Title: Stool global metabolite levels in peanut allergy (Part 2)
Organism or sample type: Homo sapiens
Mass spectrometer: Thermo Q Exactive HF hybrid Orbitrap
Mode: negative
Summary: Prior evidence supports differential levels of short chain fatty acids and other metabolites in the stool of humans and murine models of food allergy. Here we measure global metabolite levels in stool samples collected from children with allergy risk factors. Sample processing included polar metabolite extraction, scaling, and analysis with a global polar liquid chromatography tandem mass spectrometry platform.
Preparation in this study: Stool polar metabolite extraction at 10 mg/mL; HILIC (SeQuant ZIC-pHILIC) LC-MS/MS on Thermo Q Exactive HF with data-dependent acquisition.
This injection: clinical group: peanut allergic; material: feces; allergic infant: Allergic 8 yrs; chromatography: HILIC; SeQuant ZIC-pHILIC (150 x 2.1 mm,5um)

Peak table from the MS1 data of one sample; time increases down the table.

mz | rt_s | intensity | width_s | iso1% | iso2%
124.0396 | 398 | 4.6e4 | 16 | - | -
107.0493 | 398 | 4.1e4 | 18 | - | -
117.0548 | 400 | 1.9e5 | 33 | - | -
181.0068 | 400 | 1.7e5 | 14 | - | -
232.1549 | 400 | 1.5e5 | 17 | - | -
195.0771 | 400 | 1.1e5 | 24 | - | -
210.1254 | 400 | 8.9e4 | 28 | - | -
175.1019 | 400 | 4.6e4 | 44 | - | -
169.0497 | 400 | 4.2e4 | 25 | - | -
93.0335 | 402 | 2.1e5 | 37 | - | -
173.0449 | 402 | 2.1e5 | 48 | - | -
200.0921 | 402 | 1.4e5 | 26 | - | -
130.0864 | 402 | 7.0e4 | 41 | - | -
151.0395 | 402 | 6.3e4 | 19 | - | -
164.0571 | 402 | 5.7e4 | 12 | - | -
169.0502 | 402 | 4.6e4 | 11 | - | -
113.0597 | 402 | 4.0e4 | 23 | - | -
103.0391 | 403 | 1.1e5 | 47 | - | -
193.0711 | 403 | 9.5e4 | 25 | - | -
236.0559 | 403 | 4.4e4 | 25 | - | -
116.0708 | 403 | 4.3e4 | 15 | - | -
271.5841 | 403 | 4.3e4 | 30 | - | -
156.0660 | 403 | 4.1e4 | 17 | - | -
160.0398 | 404 | 1.5e5 | 11 | - | -
125.0347 | 404 | 1.2e5 | 16 | - | -
115.0755 | 406 | 1.1e5 | 45 | - | -
137.0791 | 406 | 6.7e4 | 19 | - | -
164.0575 | 406 | 5.4e4 | 6 | - | -
135.0729 | 408 | 7.9e4 | 26 | - | -
93.0004 | 408 | 4.7e4 | 10 | - | -
161.0811 | 408 | 4.4e4 | 17 | - | -
160.0399 | 409 | 9.9e4 | 10 | - | -
245.0927 | 409 | 9.7e4 | 17 | - | -
206.1229 | 409 | 6.1e4 | 37 | - | -
209.0562 | 411 | 1.2e5 | 21 | - | -
152.0346 | 411 | 9.7e4 | 24 | - | -
143.0342 | 411 | 9.6e4 | 24 | - | -
151.7547 | 411 | 6.6e4 | 13 | - | -
156.0659 | 411 | 5.2e4 | 32 | - | -
186.0401 | 411 | 4.8e4 | 20 | - | -
